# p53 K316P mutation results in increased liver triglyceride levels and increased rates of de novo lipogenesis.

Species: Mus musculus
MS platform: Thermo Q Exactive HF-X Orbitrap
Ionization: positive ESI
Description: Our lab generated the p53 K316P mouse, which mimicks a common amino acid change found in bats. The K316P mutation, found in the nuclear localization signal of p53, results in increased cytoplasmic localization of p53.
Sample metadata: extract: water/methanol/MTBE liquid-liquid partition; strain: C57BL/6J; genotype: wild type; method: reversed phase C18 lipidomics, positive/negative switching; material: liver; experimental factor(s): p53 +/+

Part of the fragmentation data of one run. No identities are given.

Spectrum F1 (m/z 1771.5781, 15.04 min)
"Mass","Abundance"
"936.8086","0.083"
"935.8022","0.101"
"910.7915","0.887"
"909.7878","1.000"
"884.7756","0.512"
"883.7724","0.648"
"653.5458","0.042"
"628.5352","0.035"
"627.5309","0.087"
"625.5130","0.051"
"606.5509","0.034"
"605.5538","0.076"
"599.5004","0.048"
"577.5133","0.049"

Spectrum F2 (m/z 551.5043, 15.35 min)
"Mass","Abundance"
"551.5015","1.000"
"495.2632","0.048"
"439.2045","0.036"
"239.2368","0.230"
"214.9928","0.144"
"151.1478","0.053"
"137.1325","0.082"
"123.1171","0.178"
"111.1168","0.043"
"109.1016","0.361"
"99.1174","0.085"
"97.1017","0.216"
"95.0860","0.608"
"85.1017","0.542"
"83.0861","0.330"
"81.0704","0.436"
"71.0862","0.792"
"69.0706","0.194"
"67.0549","0.166"
"57.0706","0.882"
"57.0340","0.050"
"55.0548","0.051"

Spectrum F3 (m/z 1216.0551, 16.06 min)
"Mass","Abundance"
"1216.0675","1.000"
"706.9973","0.290"
"121.0995","0.219"
"95.0861","0.372"

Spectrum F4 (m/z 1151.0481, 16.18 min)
"Mass","Abundance"
"102.1281","1.000"

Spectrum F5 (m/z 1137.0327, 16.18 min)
"Mass","Abundance"
"88.1126","1.000"

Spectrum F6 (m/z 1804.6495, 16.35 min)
"Mass","Abundance"
"385.4799","0.151"
"299.0623","0.188"
"279.2316","0.398"
"239.0949","0.236"
"217.1950","0.296"
"203.1784","0.207"
"191.1804","0.204"
"189.1638","0.208"
"187.1479","0.236"
"177.1629","0.214"
"175.1484","0.391"
"173.1324","0.462"
"163.1478","0.413"
"161.1325","0.399"
"159.1169","0.424"
"149.1325","1.000"
"147.1172","0.619"
"145.1011","0.370"
"137.1323","0.363"
"135.1169","0.833"
"133.1008","0.472"
"131.0858","0.177"

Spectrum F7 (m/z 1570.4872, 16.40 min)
"Mass","Abundance"
"302.1619","0.388"
"217.1958","0.116"
"203.1793","0.196"
"201.1647","0.122"
"189.1634","0.154"
"177.1642","0.242"
"175.1482","0.154"
"173.1332","0.141"
"163.1478","0.421"
"161.1328","0.370"
"159.1176","0.255"
"151.1478","0.115"
"149.1328","0.763"
"147.1171","0.381"
"145.1014","0.139"
"137.1328","0.284"
"135.1173","0.641"
"133.1014","0.254"
"123.1174","0.678"
"121.1015","1.000"
"119.0858","0.478"
"109.1016","0.963"

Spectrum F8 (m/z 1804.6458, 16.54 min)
"Mass","Abundance"
"593.0216","0.232"
"279.2305","0.475"
"241.1922","0.238"
"239.0958","0.274"
"231.2117","0.243"
"217.1958","0.363"
"191.1803","0.249"
"189.1644","0.650"
"187.1488","0.345"
"177.1631","0.252"
"175.1481","0.351"
"173.1324","0.552"
"163.1481","0.462"
"161.1324","0.627"
"159.1168","0.514"
"149.1324","1.000"
"147.1168","0.702"
"145.1009","0.339"
"137.1328","0.615"
"135.1166","0.698"
"133.1013","0.737"
"131.0856","0.398"

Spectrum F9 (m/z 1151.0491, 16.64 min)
"Mass","Abundance"
"102.1281","1.000"

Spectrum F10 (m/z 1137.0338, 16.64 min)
"Mass","Abundance"
"302.1616","0.037"
"88.1125","1.000"

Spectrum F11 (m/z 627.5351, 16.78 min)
"Mass","Abundance"
"627.5326","0.616"
"341.3048","1.000"
"203.1797","0.255"
"133.1015","0.248"
"123.1174","0.261"
"121.1011","0.222"
"119.0855","0.350"
"109.1016","0.397"
"107.0856","0.218"
"105.0704","0.354"
"97.1017","0.289"
"95.0859","0.892"
"93.0704","0.305"
"91.0546","0.472"
"85.1017","0.407"
"83.0860","0.351"
"81.0704","0.751"
"79.0549","0.328"
"71.0861","0.673"
"69.0705","0.309"
"67.0548","0.527"
"57.0705","0.718"

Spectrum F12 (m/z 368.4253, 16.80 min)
"Mass","Abundance"
"368.4252","1.000"
"60.0815","0.007"

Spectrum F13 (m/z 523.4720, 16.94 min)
"Mass","Abundance"
"523.4700","1.000"
"302.2084","0.059"
"239.2361","0.098"
"211.2055","0.159"
"151.1485","0.038"
"137.1326","0.108"
"123.1172","0.214"
"111.1170","0.102"
"109.1015","0.450"
"99.1168","0.047"
"97.1015","0.200"
"95.0860","0.707"
"89.0598","0.040"
"85.1017","0.515"
"83.0860","0.300"
"81.0704","0.359"
"71.0862","0.790"
"69.0704","0.257"
"67.0548","0.243"
"61.0039","0.065"
"57.0706","0.913"
"55.0549","0.076"

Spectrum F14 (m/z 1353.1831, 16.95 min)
"Mass","Abundance"
"1353.1893","1.000"
"1093.2252","0.197"
"867.3185","0.167"
"715.1296","0.151"
"518.5759","0.156"
"356.0670","0.151"
"299.0632","0.197"
"239.1302","0.170"
"239.0959","0.254"
"225.0433","0.252"
"102.1281","0.190"

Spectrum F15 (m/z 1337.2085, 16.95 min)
"Mass","Abundance"
"1337.2085","1.000"
"1266.2169","0.008"
"708.1802","0.013"
"672.4431","0.009"
"467.7652","0.008"
"227.7729","0.008"
"131.8251","0.007"
"121.1010","0.009"
"109.1018","0.012"
"97.1017","0.009"
"95.0860","0.010"

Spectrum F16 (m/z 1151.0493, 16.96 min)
"Mass","Abundance"
"102.1281","1.000"

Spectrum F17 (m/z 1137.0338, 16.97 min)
"Mass","Abundance"
"839.7832","0.076"
"599.5024","0.066"
"302.1631","0.034"
"95.0858","0.043"
"88.1126","1.000"
"81.0704","0.034"

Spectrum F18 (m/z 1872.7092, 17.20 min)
"Mass","Abundance"
"359.0292","0.413"
"299.0619","0.423"
"279.2324","0.466"
"239.0943","0.402"
"225.0423","0.454"
"216.3291","0.733"
"215.1786","0.306"
"203.1794","0.318"
"189.1642","0.484"
"187.1478","0.323"
"175.1485","0.424"
"173.1322","0.513"
"167.0548","0.420"
"163.1476","0.555"
"161.1323","0.715"
"159.1169","0.660"
"149.1324","0.960"
"147.1167","0.581"
"145.1010","0.351"
"137.1325","0.590"
"135.1173","1.000"
"133.1010","0.673"

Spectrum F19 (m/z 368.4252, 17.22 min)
"Mass","Abundance"
"368.4257","1.000"
"60.0814","0.008"

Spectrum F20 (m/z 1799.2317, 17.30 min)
"Mass","Abundance"
"887.6245","0.151"
"886.6124","0.145"
"713.4727","0.040"
"676.4119","0.061"
"561.4389","0.040"
"560.4307","0.096"
"468.2370","0.044"
"451.2246","0.050"
"450.2252","0.245"
"432.2147","0.068"
"335.2405","0.087"
"334.2380","0.300"
"316.2266","0.043"
"305.2302","0.198"
"304.2269","1.000"
"299.0611","0.045"
"276.2324","0.075"
"242.0420","0.081"
"225.0420","0.054"
"209.1901","0.272"
"144.0649","0.057"
"126.0552","0.302"

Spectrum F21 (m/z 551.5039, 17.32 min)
"Mass","Abundance"
"551.5018","1.000"
"495.2641","0.124"
"439.2063","0.108"
"383.1382","0.076"
"327.0776","0.042"
"239.2374","0.212"
"137.1324","0.095"
"123.1168","0.196"
"111.1170","0.080"
"109.1015","0.383"
"99.1171","0.057"
"97.1015","0.225"
"95.0860","0.667"
"85.1017","0.534"
"83.0861","0.378"
"81.0705","0.396"
"71.0861","0.869"
"69.0704","0.201"
"67.0548","0.187"
"61.0004","0.051"
"57.0706","0.893"
"55.0548","0.091"

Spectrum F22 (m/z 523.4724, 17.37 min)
"Mass","Abundance"
"523.4695","1.000"
"312.6771","0.035"
"267.2096","0.048"
"239.2356","0.091"
"211.2054","0.140"
"137.1323","0.108"
"135.1157","0.033"
"125.1322","0.042"
"123.1168","0.228"
"111.1167","0.105"
"109.1014","0.415"
"99.1170","0.053"
"97.1012","0.178"
"95.0859","0.683"
"85.1017","0.509"
"83.0860","0.310"
"81.0704","0.413"
"71.0861","0.752"
"69.0705","0.249"
"67.0550","0.143"
"57.0706","0.843"
"55.0548","0.090"

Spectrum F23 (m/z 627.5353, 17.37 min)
"Mass","Abundance"
"627.5312","0.639"
"341.3048","1.000"
"214.7715","0.329"
"133.1015","0.305"
"123.1173","0.301"
"119.0859","0.381"
"109.1016","0.449"
"107.0861","0.171"
"105.0702","0.305"
"97.1015","0.241"
"95.0861","0.857"
"93.0706","0.333"
"91.0549","0.467"
"85.1018","0.326"
"83.0862","0.315"
"81.0705","0.585"
"79.0550","0.270"
"71.0863","0.526"
"69.0705","0.324"
"67.0549","0.508"
"57.0706","0.631"
"55.0549","0.193"

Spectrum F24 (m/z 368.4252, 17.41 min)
"Mass","Abundance"
"368.4251","1.000"
"60.0812","0.008"

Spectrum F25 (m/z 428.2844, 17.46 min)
"Mass","Abundance"
"428.2843","1.000"
"372.2230","0.019"
"370.9095","0.005"
"325.3295","0.019"
"311.2946","0.006"

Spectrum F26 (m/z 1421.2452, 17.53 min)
"Mass","Abundance"
"1055.8489","0.775"
"833.9392","0.609"
"702.9470","0.661"
"485.7099","0.630"
"459.6781","0.576"
"381.3166","0.573"
"302.1620","1.000"
"223.9723","0.752"
"111.0250","0.569"

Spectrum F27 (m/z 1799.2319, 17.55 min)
"Mass","Abundance"
"1567.1063","0.036"
"1384.1860","0.033"
"887.6150","0.170"
"886.6180","0.146"
"560.4316","0.077"
"534.4054","0.036"
"451.2292","0.055"
"450.2255","0.265"
"432.2150","0.082"
"352.2473","0.053"
"335.2406","0.057"
"334.2379","0.421"
"322.2382","0.040"
"316.2256","0.050"
"305.2300","0.226"
"304.2269","1.000"
"276.2325","0.072"
"242.0423","0.077"
"210.1929","0.040"
"209.1902","0.296"
"144.0658","0.081"
"126.0550","0.326"

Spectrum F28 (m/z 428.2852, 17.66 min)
"Mass","Abundance"
"428.2846","1.000"
"372.2227","0.017"
"354.2541","0.005"
"325.3303","0.007"
"206.9512","0.005"
"60.9994","0.009"

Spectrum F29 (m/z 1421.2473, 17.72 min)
"Mass","Abundance"
"1044.4645","0.607"
"889.2005","0.580"
"618.8273","0.565"
"314.1836","0.694"
"302.2060","1.000"
"230.9363","0.542"
"150.0619","0.521"
"117.1081","0.517"
"101.9780","0.492"

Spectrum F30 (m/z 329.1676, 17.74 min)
"Mass","Abundance"
"329.1671","1.000"
"313.0482","0.011"
"288.3082","0.006"
"268.2636","0.016"
"216.2303","0.007"
"163.8132","0.008"
"122.0177","0.006"
"60.9997","0.015"

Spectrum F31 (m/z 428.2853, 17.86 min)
"Mass","Abundance"
"428.2847","1.000"
"372.2238","0.020"
"302.1587","0.005"
"242.2098","0.005"
"214.8427","0.024"
"214.8167","0.029"
"90.9773","0.005"
"60.9810","0.011"

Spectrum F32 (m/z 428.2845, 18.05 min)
"Mass","Abundance"
"428.2843","1.000"
"372.2233","0.010"
"214.8411","0.016"
"214.8162","0.024"
"80.9484","0.006"
"60.9813","0.009"
"60.9783","0.007"

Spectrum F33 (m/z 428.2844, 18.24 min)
"Mass","Abundance"
"428.2841","1.000"
"388.6721","0.006"
"372.2236","0.014"
"215.7261","0.021"

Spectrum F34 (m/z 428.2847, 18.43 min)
"Mass","Abundance"
"428.2843","1.000"
"372.2215","0.014"
"302.1678","0.007"
"215.7299","0.031"
"60.8151","0.012"

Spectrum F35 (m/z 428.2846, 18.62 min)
"Mass","Abundance"
"428.2842","1.000"
"372.2208","0.014"
"215.7474","0.014"
"215.7223","0.017"

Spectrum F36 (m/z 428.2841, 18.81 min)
"Mass","Abundance"
"428.2843","1.000"
"372.2215","0.011"
"354.8321","0.006"
"71.8767","0.006"

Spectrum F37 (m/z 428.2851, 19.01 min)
"Mass","Abundance"
"428.2849","1.000"
"372.2240","0.018"
"358.2254","0.006"
"224.0595","0.006"
"54.9296","0.006"

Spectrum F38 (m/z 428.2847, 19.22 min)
"Mass","Abundance"
"428.2843","1.000"
"415.3877","0.006"
"372.2200","0.011"
"215.7505","0.013"
"151.9528","0.006"
"84.0386","0.006"
"72.1000","0.006"

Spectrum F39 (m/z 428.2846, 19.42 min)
"Mass","Abundance"
"428.2845","1.000"
"372.2222","0.013"
"215.7334","0.035"
"60.8128","0.011"
"52.9259","0.008"

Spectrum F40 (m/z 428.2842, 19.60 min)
"Mass","Abundance"
"428.2843","1.000"
"372.2222","0.018"
"333.0723","0.006"
"249.9987","0.006"
"154.0856","0.006"

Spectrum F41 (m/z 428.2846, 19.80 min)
"Mass","Abundance"
"428.2848","1.000"
"409.6688","0.007"
"372.2205","0.016"
"180.1768","0.007"
"173.9781","0.006"
"171.9680","0.006"
"153.8143","0.006"
"70.9465","0.006"

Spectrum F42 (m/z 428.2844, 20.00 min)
"Mass","Abundance"
"428.2843","1.000"
"372.2233","0.014"
"215.7533","0.012"
"88.9322","0.006"
"76.0536","0.005"
